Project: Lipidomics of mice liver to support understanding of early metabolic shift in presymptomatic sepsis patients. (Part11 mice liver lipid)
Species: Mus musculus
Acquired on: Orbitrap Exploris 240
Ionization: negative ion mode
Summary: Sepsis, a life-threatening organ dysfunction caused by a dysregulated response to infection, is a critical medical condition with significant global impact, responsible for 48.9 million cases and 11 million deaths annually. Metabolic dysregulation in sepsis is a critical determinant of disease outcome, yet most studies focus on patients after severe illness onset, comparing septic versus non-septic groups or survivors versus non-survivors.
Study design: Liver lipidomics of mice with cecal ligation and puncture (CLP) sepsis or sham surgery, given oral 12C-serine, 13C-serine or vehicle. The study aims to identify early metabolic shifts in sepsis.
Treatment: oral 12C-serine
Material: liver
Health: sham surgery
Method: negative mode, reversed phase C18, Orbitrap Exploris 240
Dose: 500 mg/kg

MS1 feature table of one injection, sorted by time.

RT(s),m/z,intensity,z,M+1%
316,681.422,6.8e4,1,53
316,362.935,4.9e4,-,-
316,249.978,1.9e5,-,-
316,200.859,9.6e4,-,-
316,352.853,7.9e4,-,-
316,205.988,5.6e4,-,-
318,231.917,1.0e5,1,22
318,588.466,1.5e5,1,45
318,295.043,6.7e4,-,-
319,203.082,8.1e4,-,-
319,242.852,4.9e4,-,-
320,978.502,2.1e5,1,65
320,907.537,1.7e5,1,49
320,890.450,1.4e5,1,53
320,958.437,9.5e4,1,42
320,1047.493,8.9e4,1,39
320,745.550,7.1e4,-,-
320,348.984,6.3e4,-,-
320,1052.507,5.4e4,1,87
320,1176.447,5.2e4,-,-
320,361.889,5.1e4,-,-
320,982.520,4.9e4,-,-
320,828.479,2.3e5,1,50
320,203.087,1.7e5,-,-
320,838.515,1.3e5,-,-
320,839.515,1.2e5,1,63
320,834.508,8.5e4,1,77
320,1114.478,7.6e4,-,-
320,906.503,7.3e4,-,-
320,968.476,6.8e4,1,63
320,1026.427,6.4e4,-,-
321,966.547,1.8e5,1,59
321,984.519,1.7e5,1,51
321,1028.516,1.1e5,1,79
321,208.977,9.3e4,-,-
321,900.506,8.5e4,1,48
321,888.531,7.8e4,-,-
321,962.524,6.7e4,-,-
321,932.506,6.6e4,1,62
321,896.468,6.5e4,1,78
321,865.534,6.2e4,-,-
322,1046.490,1.7e5,-,-
322,1182.466,6.0e4,-,-
322,1108.462,5.9e4,1,61
322,1096.505,5.6e4,1,89
322,1036.463,4.7e4,-,-
323,748.513,5.5e4,-,-
323,1034.536,5.2e4,-,-
323,810.507,4.7e4,-,-
327,297.869,6.1e4,-,-
329,832.512,1.9e5,1,61
329,305.936,5.5e4,-,-
329,496.102,5.3e4,-,-
330,971.498,4.8e4,1,61
330,1058.448,4.7e4,-,-
331,993.492,2.1e5,1,59
331,734.476,1.6e5,1,54
331,915.476,1.5e5,1,49
331,973.488,1.3e5,1,57
331,955.486,1.1e5,1,72
331,1123.447,8.6e4,1,67
331,977.464,8.0e4,1,45
331,942.490,7.4e4,-,-
331,1207.401,5.7e4,-,-
331,1071.431,5.5e4,1,73
331,1009.465,5.4e4,-,-
331,983.463,4.9e4,-,-
331,999.447,4.8e4,-,-
331,1055.462,2.5e5,1,50
331,1061.478,7.7e4,-,-
331,941.479,7.3e4,-,-
331,1139.417,6.7e4,1,49
331,995.472,5.3e4,-,-
331,1045.436,5.1e4,1,51
336,215.868,2.5e5,-,-
336,205.840,2.3e5,-,-
336,252.927,5.6e4,-,-
336,227.894,4.9e4,-,-
337,812.544,6.9e4,-,-
337,263.889,9.6e4,-,-
337,324.942,6.2e4,-,-
337,602.482,5.8e4,1,58
338,932.518,1.2e5,1,55
338,1140.492,1.1e5,-,-
338,223.840,9.1e4,-,-
338,891.550,8.4e4,-,-
338,1134.474,6.9e4,-,-
338,440.910,5.8e4,-,-
338,1202.464,4.9e4,-,-
339,864.530,2.3e5,1,67
339,1072.506,2.3e5,1,61
339,1010.535,2.1e5,1,58
339,1078.525,6.1e4,1,92
339,1062.478,5.9e4,-,-
339,1065.483,5.0e4,-,-
339,989.543,4.9e4,-,-
339,203.087,2.2e5,-,-
339,1019.507,1.7e5,-,-
339,999.504,1.2e5,1,82
339,958.521,9.0e4,1,74
339,543.224,7.6e4,-,-
339,495.243,6.9e4,-,-
339,1149.461,6.9e4,-,-
339,467.190,5.9e4,-,-
339,1208.479,5.8e4,-,-
339,1027.516,5.4e4,-,-
339,1011.478,5.0e4,-,-
340,203.074,1.4e5,-,-
340,927.526,8.5e4,-,-
340,201.071,8.2e4,-,-
340,396.000,7.2e4,-,-
340,943.495,5.7e4,-,-
340,227.495,5.6e4,-,-
340,522.194,4.9e4,-,-
340,1097.444,4.9e4,-,-
341,1081.477,2.0e5,1,56
341,502.137,1.7e5,-,-
341,866.449,1.6e5,1,49
341,512.166,1.1e5,-,-
341,818.450,1.0e5,-,-
341,941.492,9.3e4,-,-
341,934.438,8.7e4,-,-
341,988.540,7.8e4,-,-
341,845.464,7.1e4,-,-
341,271.921,6.9e4,-,-
341,1003.483,6.6e4,-,-
341,884.594,6.5e4,-,-
341,449.312,5.5e4,-,-
341,877.515,4.9e4,-,-
341,227.492,4.8e4,-,-
341,239.949,1.5e5,-,-
341,504.135,1.3e5,-,-
341,981.503,1.0e5,1,67
341,959.441,9.9e4,1,75
341,1020.507,9.2e4,-,-
341,365.883,8.5e4,-,-
341,858.460,8.4e4,-,-
341,299.919,7.8e4,-,-
341,1032.465,6.9e4,-,-
341,1010.476,6.2e4,-,-
341,1079.462,5.1e4,-,-
341,241.946,4.7e4,-,-
342,901.506,2.1e5,1,38
342,491.359,1.8e5,1,38
342,804.479,1.7e5,1,62
342,896.466,1.7e5,1,46
342,963.474,1.1e5,-,-
342,872.468,1.1e5,-,-
342,821.533,9.3e4,1,55
342,313.078,8.1e4,-,-
342,1152.449,7.1e4,-,-
342,260.932,7.0e4,-,-
342,938.524,6.8e4,-,-
342,841.534,6.6e4,-,-
342,1165.432,6.0e4,-,-
342,967.496,5.3e4,-,-
342,820.451,5.2e4,-,-
343,1022.490,2.5e5,1,48
343,814.516,1.8e5,1,70
343,231.932,1.8e5,-,-
343,1090.479,1.2e5,1,53
343,882.503,9.4e4,-,-
343,969.492,8.5e4,-,-
343,950.492,7.4e4,-,-
343,1026.425,6.6e4,-,-
343,1028.443,6.2e4,-,-
343,1012.466,6.2e4,-,-
343,318.937,6.1e4,-,-
343,819.454,5.9e4,-,-
343,960.520,2.0e5,1,57
343,958.436,1.5e5,-,-
343,908.506,8.6e4,-,-
343,347.020,7.7e4,-,-
343,972.474,7.7e4,1,54
343,1031.461,7.2e4,-,-
343,944.479,6.1e4,-,-
343,878.496,5.2e4,-,-
344,876.507,1.2e5,-,-
344,904.487,1.1e5,1,29
344,1084.462,7.5e4,-,-
344,1088.395,6.6e4,-,-
344,417.207,4.9e4,-,-
344,503.140,4.9e4,-,-
345,842.514,1.7e5,1,51
345,910.505,6.1e4,-,-
345,917.536,5.9e4,-,-
345,265.850,4.9e4,-,-
345,220.845,4.7e4,-,-
346,255.822,1.6e5,-,-
346,228.846,5.1e4,-,-
347,916.532,8.0e4,-,-
347,786.507,5.0e4,-,-
348,299.866,6.1e4,-,-
348,220.814,5.8e4,-,-
349,257.819,1.4e5,-,-
349,378.858,5.7e4,-,-
349,316.887,5.4e4,-,-
349,719.486,5.0e4,-,-
349,733.550,1.3e5,1,47
350,218.817,5.2e4,-,-
350,430.860,4.9e4,-,-
351,446.906,6.3e4,-,-
351,498.848,5.3e4,-,-
351,300.902,5.0e4,-,-
353,989.492,1.1e5,1,46
353,1057.479,7.5e4,1,41
353,927.522,1.8e5,1,55
353,995.508,6.0e4,-,-
354,710.477,5.9e4,-,-
354,904.533,5.0e4,-,-
354,456.862,4.9e4,-,-
354,910.554,4.6e4,-,-
354,769.502,9.8e4,1,40
354,259.816,6.0e4,-,-
355,1202.455,5.2e4,-,-
355,616.223,4.9e4,-,-
356,909.549,7.4e4,-,-
356,948.480,5.9e4,-,-
356,1004.444,5.7e4,1,87
356,758.497,5.3e4,1,75
356,1004.509,1.4e5,1,78
356,1128.449,1.3e5,1,63
356,920.479,1.3e5,1,56
356,565.281,1.2e5,1,44
356,988.462,1.1e5,-,-
356,952.490,9.6e4,1,74
356,1134.468,9.4e4,1,69
356,1014.462,8.8e4,1,87
356,1030.507,6.9e4,-,-
356,391.031,6.8e4,-,-
356,983.519,6.3e4,-,-
356,1258.406,6.0e4,-,-
356,987.478,5.2e4,-,-
356,219.026,4.9e4,-,-
356,1072.431,4.9e4,1,76
356,284.950,4.9e4,-,-
356,1050.435,4.8e4,-,-
356,1150.438,4.7e4,-,-
357,858.502,2.3e5,-,-
357,254.957,2.1e5,-,-
357,1066.477,2.0e5,1,57
357,817.534,1.8e5,1,43
357,1060.460,1.5e5,1,54
357,914.525,1.4e5,1,56
357,936.459,8.4e4,1,59
357,348.984,8.4e4,-,-
357,962.519,7.6e4,1,66
357,942.473,7.3e4,1,73
357,1082.451,6.8e4,1,89
357,1020.481,6.6e4,1,84
357,253.960,6.1e4,-,-
357,946.477,5.4e4,-,-
357,1058.450,5.1e4,1,99
357,554.869,5.1e4,-,-
358,884.499,1.4e5,-,-
358,885.516,9.0e4,-,-
358,1196.436,7.9e4,1,75
358,991.469,6.6e4,-,-
358,994.479,6.3e4,-,-
358,947.489,5.9e4,-,-
358,310.905,5.3e4,-,-
358,833.516,4.8e4,-,-
358,926.490,1.1e5,-,-
358,1056.450,8.6e4,-,-
358,467.189,8.4e4,-,-
358,950.478,5.3e4,-,-
359,222.985,7.1e4,-,-
359,203.978,7.0e4,-,-
359,740.520,6.0e4,-,-
359,319.889,4.7e4,-,-
360,608.331,1.0e5,-,-
360,212.947,7.8e4,-,-
361,1041.480,5.7e4,1,72
361,1068.482,5.2e4,-,-
361,273.918,4.9e4,-,-
362,987.538,2.0e5,-,-
362,916.465,2.0e5,1,52
362,1116.492,1.9e5,1,55
362,855.497,1.4e5,1,35
362,935.529,1.3e5,-,-
362,984.453,1.2e5,-,-
362,203.082,9.4e4,-,-
362,1002.506,9.0e4,1,87
362,201.071,8.8e4,-,-
362,522.195,5.3e4,-,-
362,900.488,5.2e4,-,-
362,763.509,4.8e4,-,-
362,954.503,1.6e5,1,67
362,964.540,1.2e5,1,78
362,976.503,8.1e4,1,61
362,271.921,8.0e4,-,-
362,258.952,7.4e4,-,-
362,1055.530,7.3e4,-,-
362,1044.488,5.8e4,-,-
362,882.503,5.3e4,-,-
362,626.253,4.7e4,-,-
363,228.960,2.4e5,-,-
363,908.517,2.0e5,1,57
363,203.087,1.8e5,-,-
363,900.576,1.8e5,1,52
363,867.549,1.6e5,-,-
363,1110.476,1.3e5,1,51
363,970.492,1.2e5,1,66
363,1038.477,1.2e5,1,49
363,1178.461,1.1e5,-,-
363,922.481,1.1e5,1,67
363,884.540,1.0e5,-,-
363,984.536,7.6e4,-,-
363,225.002,7.6e4,-,-
363,1106.464,7.6e4,-,-
363,876.506,7.5e4,-,-
363,1065.488,7.2e4,-,-
363,1184.480,6.5e4,-,-
363,1090.478,6.4e4,-,-
363,1064.478,6.4e4,-,-
363,1012.536,6.1e4,-,-
363,992.482,6.0e4,-,-
363,1152.448,5.9e4,-,-
363,1133.472,5.6e4,-,-
363,1052.439,5.5e4,-,-
363,1070.491,4.8e4,-,-
363,1055.461,4.8e4,-,-
363,495.220,4.8e4,-,-
363,1080.522,4.8e4,-,-
364,902.523,2.5e5,1,59
364,934.521,1.6e5,-,-
364,1022.491,1.1e5,1,60
364,814.516,1.1e5,1,39
364,362.934,9.2e4,-,-
364,300.013,9.1e4,-,-
364,211.949,8.9e4,-,-
364,203.074,8.7e4,-,-
364,988.541,8.7e4,-,-
364,986.471,8.5e4,-,-
364,1032.526,7.4e4,1,54
364,985.457,6.4e4,-,-
364,996.490,6.4e4,-,-
364,844.466,5.6e4,-,-
364,777.508,5.4e4,-,-
364,417.207,5.4e4,-,-
364,281.950,5.3e4,-,-
364,709.481,5.3e4,-,-
364,491.359,1.9e5,1,48
364,828.561,1.7e5,1,42
364,602.482,1.6e5,1,58
364,1054.522,9.7e4,-,-
364,535.289,9.1e4,-,-
364,960.521,8.8e4,1,58
364,449.312,6.7e4,-,-
364,1200.451,6.4e4,-,-
364,291.200,6.2e4,-,-
364,1084.461,5.8e4,-,-
365,910.519,1.2e5,1,35
365,820.512,7.4e4,1,50
365,1132.467,7.0e4,-,-
365,1246.451,5.9e4,-,-
365,396.000,5.2e4,-,-
365,227.894,5.0e4,-,-
366,512.166,1.4e5,-,-
366,257.955,9.5e4,-,-
366,231.871,7.1e4,-,-
366,870.470,5.6e4,1,64
366,997.503,5.5e4,-,-
366,514.163,5.2e4,-,-
366,918.465,5.5e4,-,-
366,821.464,5.5e4,-,-
366,1179.467,5.2e4,-,-
367,872.466,1.6e5,1,47
367,794.451,9.2e4,1,43
367,834.460,8.1e4,1,67
367,1064.396,5.3e4,-,-
368,934.437,1.9e5,1,55
368,239.949,1.8e5,-,-
368,1002.425,8.1e4,1,57
368,820.454,6.3e4,-,-
368,856.437,5.7e4,-,-
368,950.412,4.8e4,-,-
368,927.521,7.1e4,-,-
368,996.410,5.5e4,1,49
368,940.454,5.3e4,-,-
368,898.470,4.8e4,-,-
369,876.575,2.3e5,1,51
369,828.480,7.8e4,1,40
369,686.476,5.9e4,-,-
370,813.488,1.0e5,1,39
370,875.459,5.7e4,1,56
370,259.816,5.0e4,-,-
371,220.814,5.6e4,-,-
371,242.898,5.4e4,-,-
371,228.846,5.3e4,-,-
371,446.906,5.2e4,-,-
371,890.450,5.1e4,1,39
372,762.500,1.4e5,-,-
372,823.549,5.7e4,-,-
373,430.860,5.6e4,-,-
374,299.866,4.7e4,-,-
375,259.934,4.9e4,-,-
376,808.513,1.4e5,-,-
376,297.004,6.8e4,-,-
376,219.026,4.8e4,-,-
